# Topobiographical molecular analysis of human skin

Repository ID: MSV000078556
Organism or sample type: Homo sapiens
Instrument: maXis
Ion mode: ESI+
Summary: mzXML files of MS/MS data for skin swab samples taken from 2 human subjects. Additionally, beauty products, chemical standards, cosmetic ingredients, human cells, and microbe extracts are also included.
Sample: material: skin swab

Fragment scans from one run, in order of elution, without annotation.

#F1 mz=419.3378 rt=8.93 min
mz_values: [121.024, 127.111, 127.148, 149.023, 150.025, 255.200, 275.160, 276.164, 284.268, 291.144, 293.172, 377.320, 401.207, 417.192]
intensity_values: [10, 5, 31, 100, 18, 5, 9, 5, 5, 5, 8, 6, 6, 10]

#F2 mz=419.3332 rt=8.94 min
mz_values: [121.030, 127.148, 145.131, 149.023, 150.028, 167.032, 168.036, 197.978, 273.208, 275.161, 284.268, 296.193, 364.388, 417.188]
intensity_values: [11, 26, 7, 100, 15, 12, 5, 6, 6, 9, 6, 6, 5, 25]

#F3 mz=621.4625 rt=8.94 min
mz_values: [173.151, 186.107, 244.159, 269.713, 309.289, 343.073, 400.833, 544.891, 615.366, 617.934, 618.489, 619.409, 619.492, 619.911]
intensity_values: [44, 41, 35, 32, 32, 35, 35, 44, 34, 32, 31, 100, 42, 46]

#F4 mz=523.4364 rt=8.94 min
mz_values: [145.120, 173.165, 177.094, 231.198, 243.101, 244.106, 261.130, 270.321, 383.257, 384.263, 415.752, 457.332, 507.428, 521.213]
intensity_values: [16, 6, 8, 6, 27, 6, 6, 7, 16, 9, 6, 6, 7, 100]

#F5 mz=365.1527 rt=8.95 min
mz_values: [107.971, 149.021, 158.966, 162.168, 164.983, 226.952, 243.101]
intensity_values: [51, 56, 59, 51, 49, 64, 100]

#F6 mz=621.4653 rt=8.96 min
mz_values: [115.077, 117.090, 134.115, 175.131, 199.169, 214.153, 220.145, 231.196, 233.174, 263.239, 320.985, 415.246, 618.483, 619.413]
intensity_values: [66, 64, 61, 100, 86, 70, 57, 75, 68, 57, 64, 57, 59, 66]

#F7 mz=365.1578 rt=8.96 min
mz_values: [105.035, 107.969, 128.982, 141.092, 158.968, 243.096, 244.096, 362.189]
intensity_values: [96, 100, 74, 70, 63, 67, 93, 82]

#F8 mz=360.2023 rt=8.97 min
mz_values: [105.033, 107.970, 118.084, 163.076, 164.079, 205.139, 315.173, 325.162, 325.210, 345.198, 358.360]
intensity_values: [57, 11, 7, 100, 12, 7, 6, 7, 6, 6, 6]

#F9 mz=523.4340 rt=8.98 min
mz_values: [145.123, 225.252, 233.918, 243.098, 251.045, 283.178, 363.186, 374.265, 383.259, 385.112, 479.312, 521.214, 521.316, 521.462]
intensity_values: [8, 6, 6, 9, 5, 6, 8, 6, 19, 6, 9, 100, 6, 6]

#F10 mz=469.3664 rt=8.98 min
mz_values: [169.120, 174.045, 175.015, 176.019, 195.138, 239.153, 315.174, 422.356, 427.288, 451.363, 455.324, 456.328, 467.374]
intensity_values: [7, 7, 100, 7, 12, 6, 33, 8, 5, 12, 23, 11, 5]

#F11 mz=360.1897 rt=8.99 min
mz_values: [91.055, 105.033, 106.038, 163.075, 164.082, 276.062, 341.315, 343.156]
intensity_values: [7, 31, 10, 100, 14, 7, 6, 5]

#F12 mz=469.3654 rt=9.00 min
mz_values: [91.055, 117.073, 141.114, 175.015, 176.021, 177.016, 193.026, 216.918, 245.949, 265.903, 289.288, 315.171, 329.188, 455.333]
intensity_values: [6, 6, 6, 100, 19, 6, 6, 6, 6, 7, 7, 18, 7, 12]

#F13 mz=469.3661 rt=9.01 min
mz_values: [85.111, 116.075, 141.114, 157.004, 175.016, 177.021, 189.037, 193.022, 243.092, 285.081, 315.169, 330.197, 421.287, 455.328]
intensity_values: [6, 6, 6, 7, 100, 6, 6, 12, 7, 6, 21, 5, 6, 12]

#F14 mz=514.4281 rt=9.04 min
mz_values: [105.033, 106.036, 175.015, 176.023, 177.091, 178.093, 277.931, 302.698, 315.168, 329.191, 377.192, 378.204, 469.344, 477.308]
intensity_values: [46, 15, 100, 9, 87, 14, 9, 9, 17, 15, 50, 16, 28, 18]

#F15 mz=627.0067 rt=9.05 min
mz_values: [115.111, 117.091, 173.152, 174.155, 175.131, 231.196, 233.173, 243.174, 269.722, 289.241, 299.241, 328.263, 623.437, 625.125]
intensity_values: [39, 40, 100, 32, 42, 37, 25, 30, 27, 23, 23, 23, 27, 27]

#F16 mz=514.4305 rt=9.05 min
mz_values: [105.034, 175.015, 177.090, 178.096, 181.051, 193.020, 255.122, 315.171, 329.186, 330.186, 377.195, 469.348, 470.346, 477.309]
intensity_values: [44, 60, 100, 35, 18, 16, 12, 18, 28, 11, 20, 23, 16, 20]

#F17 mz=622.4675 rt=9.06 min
mz_values: [115.113, 144.077, 173.156, 175.134, 203.162, 243.172, 251.184, 269.713, 272.709, 290.922, 301.213, 342.267, 365.132, 483.856]
intensity_values: [30, 32, 100, 42, 39, 35, 45, 35, 32, 34, 36, 38, 31, 38]

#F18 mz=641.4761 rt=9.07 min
mz_values: [115.113, 117.091, 173.154, 231.198, 243.176, 301.219, 629.452, 629.955, 630.458, 637.966, 638.469, 638.969, 639.472, 639.974]
intensity_values: [5, 4, 6, 4, 4, 3, 6, 6, 5, 87, 100, 53, 20, 7]

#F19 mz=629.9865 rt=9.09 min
mz_values: [115.111, 173.153, 174.158, 231.197, 233.175, 269.720, 272.199, 299.241, 301.217, 327.762, 626.976, 627.476, 627.979, 628.483]
intensity_values: [27, 84, 26, 22, 33, 17, 18, 15, 22, 17, 100, 91, 42, 18]

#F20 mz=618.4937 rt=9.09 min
mz_values: [111.044, 115.077, 129.055, 173.154, 175.132, 231.195, 233.176, 289.236, 291.215, 315.178, 455.296, 495.299, 599.453, 616.479]
intensity_values: [30, 25, 39, 100, 32, 52, 22, 30, 53, 30, 22, 27, 28, 57]

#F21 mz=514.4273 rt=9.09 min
mz_values: [105.034, 135.105, 175.015, 177.091, 178.095, 183.066, 311.292, 329.193, 330.193, 377.200, 378.197, 469.347, 477.318, 512.400]
intensity_values: [24, 9, 71, 100, 13, 14, 10, 13, 9, 21, 11, 16, 17, 10]

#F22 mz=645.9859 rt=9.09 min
mz_values: [338.094, 343.209, 355.273, 411.368, 475.929, 477.310, 585.866, 637.439, 638.815, 641.946, 642.452, 642.942, 643.471, 643.986]
intensity_values: [34, 33, 55, 53, 32, 45, 32, 100, 33, 45, 74, 45, 63, 51]

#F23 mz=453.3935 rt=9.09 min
mz_values: [95.049, 123.115, 141.111, 141.163, 174.037, 175.015, 179.182, 193.194, 255.160, 273.031, 315.177, 393.360, 405.307, 413.184]
intensity_values: [8, 13, 10, 8, 8, 100, 8, 9, 10, 13, 16, 11, 8, 20]

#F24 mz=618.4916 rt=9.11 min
mz_values: [115.112, 117.091, 129.055, 173.154, 175.132, 231.194, 233.174, 255.193, 291.219, 327.248, 599.447, 600.451, 616.433, 616.478]
intensity_values: [34, 39, 32, 86, 52, 100, 43, 43, 35, 32, 30, 34, 38, 93]

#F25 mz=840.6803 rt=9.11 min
mz_values: [186.124, 199.170, 227.200, 228.203, 255.229, 441.295, 473.126, 483.375, 536.256, 640.437, 683.889, 834.070, 837.545, 838.518]
intensity_values: [9, 11, 100, 19, 19, 8, 8, 9, 9, 9, 10, 9, 10, 13]

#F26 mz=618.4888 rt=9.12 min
mz_values: [115.113, 117.089, 129.056, 159.133, 173.154, 174.160, 231.195, 233.174, 261.204, 291.215, 328.256, 599.450, 615.933, 616.478]
intensity_values: [38, 32, 34, 33, 84, 31, 32, 30, 34, 30, 37, 44, 38, 100]

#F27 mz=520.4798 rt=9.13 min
mz_values: [105.033, 109.097, 133.088, 145.121, 171.137, 178.097, 185.155, 243.100, 287.282, 347.165, 378.203, 477.310, 497.863, 503.414]
intensity_values: [23, 22, 22, 22, 75, 67, 37, 23, 23, 23, 35, 100, 29, 27]

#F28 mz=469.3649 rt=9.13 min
mz_values: [105.071, 131.086, 142.983, 175.016, 176.019, 177.111, 193.027, 214.965, 239.239, 245.893, 284.922, 335.879, 422.343, 467.373]
intensity_values: [7, 8, 6, 100, 12, 8, 7, 8, 6, 7, 7, 7, 7, 11]

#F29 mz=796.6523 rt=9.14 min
mz_values: [115.110, 173.154, 199.166, 227.200, 228.203, 255.228, 309.275, 365.134, 554.882, 695.563, 721.488, 725.446, 793.518, 794.564]
intensity_values: [8, 10, 18, 100, 17, 11, 13, 11, 12, 9, 9, 8, 9, 9]

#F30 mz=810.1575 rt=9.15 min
mz_values: [115.076, 159.139, 175.130, 233.175, 283.264, 337.105, 365.133, 601.315, 640.452, 797.190, 807.089, 807.382, 807.518, 808.537]
intensity_values: [26, 27, 32, 47, 100, 45, 54, 26, 30, 29, 25, 37, 27, 40]

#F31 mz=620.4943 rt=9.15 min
mz_values: [117.093, 133.088, 173.153, 199.169, 231.193, 233.173, 253.198, 350.947, 365.133, 617.289, 617.422, 617.473, 617.946, 618.302]
intensity_values: [25, 27, 100, 26, 24, 37, 22, 21, 29, 86, 22, 27, 25, 63]

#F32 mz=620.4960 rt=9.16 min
mz_values: [115.075, 115.111, 117.089, 173.151, 175.141, 261.220, 298.102, 298.735, 365.131, 366.292, 617.291, 617.511, 618.292, 618.493]
intensity_values: [33, 42, 52, 43, 30, 30, 31, 60, 30, 31, 59, 35, 100, 46]

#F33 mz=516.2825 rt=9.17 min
mz_values: [98.983, 105.033, 107.969, 175.015, 177.091, 178.095, 227.228, 251.047, 315.172, 377.197, 469.342, 477.310, 478.311, 500.246]
intensity_values: [8, 22, 7, 27, 100, 11, 8, 8, 8, 25, 9, 43, 8, 8]

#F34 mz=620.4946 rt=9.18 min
mz_values: [115.112, 117.091, 173.150, 174.160, 175.139, 227.203, 255.227, 256.199, 272.703, 321.256, 495.289, 617.288, 617.487, 618.300]
intensity_values: [87, 43, 58, 42, 75, 40, 50, 68, 42, 42, 53, 100, 62, 53]

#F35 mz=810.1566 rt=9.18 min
mz_values: [115.110, 117.089, 159.139, 173.155, 231.195, 234.183, 272.197, 283.262, 365.140, 366.141, 401.216, 463.365, 784.231, 807.573]
intensity_values: [35, 61, 39, 70, 33, 40, 29, 100, 37, 41, 30, 35, 30, 41]

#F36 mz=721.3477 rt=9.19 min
mz_values: [105.033, 106.036, 111.039, 178.089, 189.095, 214.154, 360.286, 378.195, 474.140, 582.267, 692.311, 717.649, 718.533, 719.544]
intensity_values: [51, 44, 42, 58, 44, 42, 44, 100, 55, 49, 56, 76, 47, 45]

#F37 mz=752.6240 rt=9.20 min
mz_values: [145.071, 199.171, 214.154, 227.202, 228.202, 231.156, 255.235, 283.263, 326.213, 337.107, 365.132, 377.196, 563.504, 750.648]
intensity_values: [5, 11, 5, 100, 22, 5, 7, 9, 6, 20, 19, 12, 6, 13]

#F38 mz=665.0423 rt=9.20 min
mz_values: [107.969, 133.081, 173.150, 174.157, 213.189, 269.715, 299.084, 313.196, 363.269, 656.000, 656.503, 662.494, 662.825, 663.494]
intensity_values: [66, 38, 46, 39, 44, 41, 39, 41, 39, 54, 100, 57, 39, 59]

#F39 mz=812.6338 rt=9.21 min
mz_values: [115.111, 117.091, 173.153, 174.158, 175.133, 233.190, 283.262, 289.235, 365.132, 561.461, 809.613, 810.116, 810.620, 811.119]
intensity_values: [7, 13, 29, 10, 12, 9, 9, 9, 23, 7, 71, 100, 54, 20]

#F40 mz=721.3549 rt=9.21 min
mz_values: [93.073, 105.034, 115.073, 141.090, 177.092, 199.174, 211.096, 283.262, 299.721, 365.132, 475.192, 586.410, 718.165, 719.525]
intensity_values: [46, 42, 42, 42, 100, 40, 40, 95, 54, 53, 42, 58, 46, 72]

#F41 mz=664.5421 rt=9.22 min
mz_values: [99.078, 115.111, 117.089, 173.155, 269.713, 298.742, 356.781, 655.995, 656.505, 657.002, 658.481, 658.976, 661.473, 661.539]
intensity_values: [30, 35, 60, 100, 22, 30, 24, 57, 49, 42, 37, 33, 25, 27]

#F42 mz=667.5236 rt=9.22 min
mz_values: [117.007, 173.153, 233.175, 289.235, 301.714, 463.366, 655.998, 656.045, 656.504, 658.463, 664.509, 665.010, 665.512, 666.016]
intensity_values: [5, 13, 10, 5, 5, 5, 35, 7, 15, 5, 100, 92, 50, 21]

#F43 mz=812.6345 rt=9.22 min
mz_values: [117.092, 173.153, 231.193, 233.173, 283.263, 291.212, 365.136, 366.149, 801.095, 808.676, 809.615, 810.115, 810.615, 811.119]
intensity_values: [8, 21, 9, 12, 11, 8, 17, 7, 9, 8, 100, 90, 58, 26]

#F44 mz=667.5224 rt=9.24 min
mz_values: [115.113, 117.091, 173.153, 175.133, 231.194, 269.717, 655.998, 656.499, 656.998, 658.471, 664.511, 665.011, 665.515, 666.015]
intensity_values: [10, 10, 18, 11, 6, 5, 14, 12, 4, 4, 100, 83, 54, 20]

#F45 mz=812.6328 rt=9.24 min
mz_values: [115.112, 116.115, 117.089, 173.154, 175.132, 231.199, 283.263, 327.248, 365.137, 407.302, 809.616, 810.116, 810.615, 811.119]
intensity_values: [11, 7, 19, 21, 9, 7, 7, 6, 9, 7, 95, 100, 53, 25]

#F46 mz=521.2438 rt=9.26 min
mz_values: [135.026, 155.184, 175.014, 177.091, 189.089, 190.108, 192.943, 243.089, 269.207, 295.020, 383.198, 437.823, 477.311, 478.311]
intensity_values: [71, 62, 65, 100, 68, 74, 65, 62, 71, 71, 71, 65, 74, 85]

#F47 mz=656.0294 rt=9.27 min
mz_values: [115.113, 117.090, 173.153, 174.157, 231.195, 233.175, 241.205, 269.719, 272.198, 289.237, 298.743, 299.240, 327.760, 347.281]
intensity_values: [37, 19, 100, 18, 48, 27, 14, 22, 17, 29, 21, 15, 16, 15]

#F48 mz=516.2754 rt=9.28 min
mz_values: [105.032, 123.045, 134.087, 137.130, 175.014, 177.091, 178.095, 329.191, 377.195, 378.196, 469.341, 477.308, 478.320, 499.236]
intensity_values: [18, 12, 7, 8, 13, 100, 18, 12, 41, 10, 18, 30, 9, 28]

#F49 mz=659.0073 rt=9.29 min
mz_values: [115.111, 117.091, 173.153, 214.153, 231.196, 233.177, 243.175, 269.717, 272.198, 298.740, 301.217, 655.995, 656.499, 657.000]
intensity_values: [24, 33, 70, 20, 49, 36, 27, 26, 23, 31, 37, 72, 100, 46]

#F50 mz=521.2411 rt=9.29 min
mz_values: [141.163, 147.049, 152.108, 158.961, 163.061, 177.089, 196.100, 281.246, 282.955, 297.097, 298.353, 322.172, 477.305, 485.370]
intensity_values: [38, 36, 34, 36, 43, 61, 36, 36, 34, 34, 67, 36, 100, 48]

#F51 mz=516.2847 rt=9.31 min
mz_values: [98.983, 105.034, 123.047, 177.090, 178.092, 247.167, 251.044, 330.194, 340.919, 377.191, 378.199, 469.347, 477.306, 478.315]
intensity_values: [7, 35, 7, 100, 33, 7, 12, 8, 8, 37, 8, 10, 19, 17]

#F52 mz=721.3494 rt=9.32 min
mz_values: [105.032, 106.038, 123.046, 146.100, 174.139, 177.093, 208.918, 215.145, 266.137, 284.711, 308.269, 473.137, 495.208, 584.332]
intensity_values: [100, 44, 59, 42, 39, 54, 39, 44, 39, 39, 44, 53, 47, 44]

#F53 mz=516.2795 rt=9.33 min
mz_values: [105.033, 106.038, 175.016, 177.091, 178.095, 179.093, 229.039, 251.046, 257.152, 377.193, 378.203, 379.297, 477.309, 478.310]
intensity_values: [37, 11, 10, 100, 9, 7, 7, 7, 7, 23, 8, 7, 16, 9]

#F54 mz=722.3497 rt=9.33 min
mz_values: [105.034, 106.038, 107.971, 177.090, 210.161, 233.178, 254.100, 283.264, 330.783, 350.243, 377.192, 474.140, 475.145, 720.633]
intensity_values: [86, 57, 55, 100, 57, 57, 57, 95, 55, 74, 55, 81, 60, 74]

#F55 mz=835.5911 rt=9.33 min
mz_values: [141.111, 201.101, 265.171, 287.185, 307.262, 320.728, 365.145, 366.143, 369.163, 583.277, 599.315, 709.404, 710.429, 831.593]
intensity_values: [100, 62, 60, 57, 62, 70, 80, 67, 60, 67, 57, 80, 70, 60]

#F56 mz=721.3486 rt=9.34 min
mz_values: [105.034, 123.045, 177.088, 195.154, 227.203, 243.166, 298.734, 299.735, 305.238, 473.131, 473.854, 495.203, 718.370, 719.531]
intensity_values: [94, 70, 70, 52, 70, 50, 98, 56, 58, 70, 52, 82, 56, 100]

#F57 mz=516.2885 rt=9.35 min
mz_values: [105.033, 106.039, 116.084, 147.051, 175.016, 177.091, 178.094, 239.138, 251.046, 267.202, 321.172, 377.197, 477.309, 499.226]
intensity_values: [37, 7, 7, 8, 11, 100, 20, 15, 9, 6, 7, 43, 11, 9]

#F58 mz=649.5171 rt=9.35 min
mz_values: [115.111, 117.089, 173.152, 174.149, 231.199, 233.173, 291.215, 337.105, 465.337, 466.344, 630.546, 646.525, 647.431, 647.488]
intensity_values: [19, 15, 45, 14, 30, 27, 22, 100, 20, 20, 17, 18, 18, 27]

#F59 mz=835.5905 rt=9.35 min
mz_values: [105.067, 214.157, 291.208, 310.290, 365.137, 403.180, 495.287, 563.343, 709.411, 711.422, 831.597, 832.235, 832.606, 833.599]
intensity_values: [49, 53, 55, 53, 100, 53, 80, 69, 55, 78, 78, 65, 71, 75]

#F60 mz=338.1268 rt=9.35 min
mz_values: [133.083, 184.106, 187.145, 249.168, 319.227]
intensity_values: [84, 100, 76, 80, 76]

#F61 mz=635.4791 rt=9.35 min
mz_values: [96.089, 116.079, 117.088, 119.082, 127.146, 141.111, 192.947, 269.240, 270.726, 283.260, 341.264, 347.284, 633.124, 633.413]
intensity_values: [49, 98, 51, 54, 51, 100, 56, 67, 54, 49, 70, 54, 56, 51]

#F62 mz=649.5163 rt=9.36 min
mz_values: [115.114, 117.091, 173.153, 231.195, 233.178, 271.230, 291.215, 313.270, 337.101, 338.108, 356.792, 407.298, 646.560, 647.535]
intensity_values: [40, 44, 72, 54, 55, 28, 30, 39, 100, 54, 30, 46, 35, 42]

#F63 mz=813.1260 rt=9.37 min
mz_values: [115.112, 173.153, 174.157, 175.132, 231.194, 365.137, 366.138, 367.140, 487.322, 809.612, 810.114, 810.615, 811.116, 811.619]
intensity_values: [12, 17, 6, 6, 7, 52, 17, 7, 9, 67, 100, 55, 22, 11]

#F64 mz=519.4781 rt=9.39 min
mz_values: [105.032, 141.163, 177.090, 178.094, 179.097, 251.051, 377.194, 378.197, 379.297, 380.301, 477.307, 478.323, 499.235, 517.266]
intensity_values: [27, 15, 100, 22, 15, 19, 11, 13, 15, 14, 36, 12, 17, 16]

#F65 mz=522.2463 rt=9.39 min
mz_values: [98.987, 192.950, 219.179, 239.140, 282.137, 285.284, 323.299, 478.317, 479.308, 479.419, 484.390, 485.272, 503.401, 519.454]
intensity_values: [56, 51, 51, 74, 46, 49, 100, 46, 33, 60, 44, 44, 51, 42]

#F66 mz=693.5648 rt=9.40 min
mz_values: [107.969, 173.153, 175.127, 233.175, 309.291, 311.216, 427.316, 521.215, 523.297, 678.639, 685.017, 687.247, 690.900, 691.515]
intensity_values: [47, 100, 55, 50, 56, 52, 65, 66, 44, 47, 63, 45, 52, 53]

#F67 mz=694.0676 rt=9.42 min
mz_values: [115.113, 117.091, 173.153, 283.263, 360.864, 369.266, 473.134, 676.661, 685.022, 685.515, 686.016, 687.483, 691.518, 692.515]
intensity_values: [45, 43, 62, 25, 25, 28, 43, 28, 49, 100, 30, 28, 48, 28]

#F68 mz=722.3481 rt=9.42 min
mz_values: [105.033, 173.162, 177.092, 230.148, 241.251, 283.262, 284.264, 298.740, 363.262, 365.135, 380.755, 424.338, 719.488, 720.629]
intensity_values: [100, 42, 53, 59, 38, 59, 45, 41, 38, 44, 39, 38, 45, 48]

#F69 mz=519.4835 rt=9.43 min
mz_values: [98.983, 101.060, 105.035, 141.165, 142.119, 177.090, 178.094, 179.094, 179.181, 239.140, 325.281, 377.193, 380.305, 477.307]
intensity_values: [23, 13, 22, 32, 13, 100, 69, 19, 13, 20, 13, 30, 14, 31]

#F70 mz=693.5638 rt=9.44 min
mz_values: [115.111, 117.090, 173.153, 174.151, 175.132, 231.196, 233.174, 298.744, 404.315, 685.017, 685.521, 686.022, 687.493, 691.512]
intensity_values: [91, 45, 100, 35, 48, 31, 33, 27, 26, 96, 53, 48, 33, 30]

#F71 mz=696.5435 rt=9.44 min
mz_values: [115.111, 117.091, 173.152, 175.137, 177.092, 233.178, 473.133, 685.020, 685.516, 688.009, 693.533, 694.033, 694.534, 695.036]
intensity_values: [5, 4, 13, 4, 4, 5, 4, 4, 4, 4, 100, 88, 35, 18]

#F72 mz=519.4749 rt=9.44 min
mz_values: [98.985, 100.991, 105.033, 141.167, 142.170, 177.091, 178.096, 180.870, 221.141, 239.142, 377.194, 378.200, 477.303, 478.294]
intensity_values: [16, 11, 15, 17, 12, 100, 43, 11, 10, 14, 21, 27, 21, 16]

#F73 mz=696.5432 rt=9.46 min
mz_values: [115.112, 173.154, 175.132, 231.195, 289.240, 298.738, 685.013, 685.517, 687.491, 687.995, 693.532, 694.032, 694.534, 695.038]
intensity_values: [4, 10, 6, 4, 3, 3, 4, 13, 3, 3, 80, 100, 35, 13]

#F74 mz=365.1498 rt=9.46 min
mz_values: [149.020, 243.102, 244.101]
intensity_values: [100, 100, 100]

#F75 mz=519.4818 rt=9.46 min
mz_values: [87.875, 98.985, 105.034, 106.039, 141.163, 177.092, 178.093, 239.140, 283.129, 377.197, 379.286, 380.298, 477.315, 479.371]
intensity_values: [15, 14, 24, 26, 31, 88, 74, 61, 14, 17, 18, 25, 100, 14]

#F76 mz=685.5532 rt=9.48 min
mz_values: [115.112, 173.153, 174.157, 175.136, 231.197, 272.197, 289.231, 298.742, 301.217, 327.761, 357.277, 365.786, 683.504, 683.837]
intensity_values: [56, 100, 38, 32, 30, 34, 26, 48, 52, 52, 27, 33, 37, 28]

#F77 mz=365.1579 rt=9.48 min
mz_values: [115.073, 180.098, 195.124, 243.101, 300.927, 347.317, 363.194]
intensity_values: [73, 58, 58, 100, 61, 64, 58]

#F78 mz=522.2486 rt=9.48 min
mz_values: [98.984, 105.034, 141.167, 177.090, 197.984, 239.142, 283.815, 290.828, 298.335, 314.912, 380.303, 383.255, 479.385, 483.347]
intensity_values: [71, 100, 64, 53, 38, 56, 42, 38, 42, 42, 56, 64, 51, 40]

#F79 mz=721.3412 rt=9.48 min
mz_values: [111.044, 125.096, 137.097, 159.139, 177.090, 195.104, 241.211, 270.710, 283.262, 398.781, 473.134, 656.977, 702.701, 719.496]
intensity_values: [29, 29, 30, 34, 95, 34, 34, 34, 100, 31, 45, 30, 30, 46]

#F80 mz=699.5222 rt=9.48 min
mz_values: [115.111, 173.153, 231.196, 243.176, 371.246, 687.999, 696.011, 696.511, 697.013, 697.513, 698.012]
intensity_values: [2, 6, 3, 4, 3, 4, 65, 100, 52, 20, 5]

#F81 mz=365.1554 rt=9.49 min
mz_values: [149.025, 151.090, 158.965, 177.124, 184.889, 242.850, 243.102, 318.915, 347.321, 363.137, 363.211]
intensity_values: [26, 28, 33, 26, 29, 28, 100, 33, 26, 26, 35]

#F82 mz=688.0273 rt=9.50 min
mz_values: [115.109, 117.092, 173.153, 233.176, 269.721, 272.199, 299.239, 327.761, 357.279, 685.015, 685.391, 685.520, 686.017, 686.521]
intensity_values: [15, 24, 70, 14, 31, 28, 16, 18, 14, 97, 16, 100, 58, 28]

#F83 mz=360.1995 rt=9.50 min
mz_values: [105.034, 107.969, 123.941, 147.117, 163.076, 164.080, 172.096]
intensity_values: [28, 14, 6, 6, 100, 12, 7]

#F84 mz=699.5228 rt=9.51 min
mz_values: [115.111, 117.091, 173.153, 231.195, 272.196, 473.135, 687.494, 687.994, 688.501, 696.010, 696.512, 697.014, 697.513, 698.012]
intensity_values: [3, 2, 7, 3, 3, 2, 2, 3, 2, 70, 100, 67, 22, 5]

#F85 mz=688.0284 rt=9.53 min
mz_values: [115.112, 117.090, 173.152, 175.133, 231.198, 233.173, 289.235, 298.738, 330.240, 367.269, 685.017, 685.519, 686.019, 686.512]
intensity_values: [20, 28, 54, 13, 39, 25, 21, 15, 12, 12, 100, 63, 45, 16]

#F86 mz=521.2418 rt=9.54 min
mz_values: [98.984, 117.056, 141.160, 203.131, 227.183, 233.122, 239.139, 266.186, 290.723, 363.183, 379.294, 380.306, 477.312, 478.322]
intensity_values: [44, 15, 27, 16, 15, 21, 100, 16, 15, 20, 39, 29, 17, 24]

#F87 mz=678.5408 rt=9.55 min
mz_values: [115.110, 173.152, 177.089, 231.196, 233.177, 298.737, 337.105, 338.106, 365.134, 366.139, 551.327, 663.456, 675.840, 676.484]
intensity_values: [12, 24, 20, 18, 13, 15, 47, 13, 100, 16, 15, 22, 12, 18]

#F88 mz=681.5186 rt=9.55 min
mz_values: [173.155, 231.196, 269.712, 291.222, 327.764, 337.105, 338.110, 357.292, 365.135, 366.141, 678.506, 679.009, 679.515, 679.998]
intensity_values: [43, 19, 15, 18, 14, 34, 14, 15, 61, 28, 69, 100, 60, 23]

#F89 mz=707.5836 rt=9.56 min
mz_values: [231.195, 231.220, 281.246, 309.276, 365.134, 366.138, 495.259, 703.999, 704.500, 704.599, 704.995, 705.134, 705.488, 705.593]
intensity_values: [14, 10, 17, 19, 100, 39, 16, 17, 51, 23, 15, 12, 20, 14]

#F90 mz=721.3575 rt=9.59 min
mz_values: [105.032, 115.111, 177.089, 178.094, 241.200, 255.150, 268.200, 269.718, 283.260, 284.266, 285.874, 328.260, 473.131, 501.375]
intensity_values: [48, 44, 42, 28, 34, 28, 34, 47, 100, 31, 29, 28, 74, 44]

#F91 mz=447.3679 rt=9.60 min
mz_values: [107.965, 123.945, 127.104, 141.163, 149.023, 150.026, 167.009, 167.034, 226.953, 238.977, 309.275, 365.131, 405.295, 431.391]
intensity_values: [7, 8, 7, 7, 100, 9, 7, 7, 8, 7, 10, 8, 7, 7]
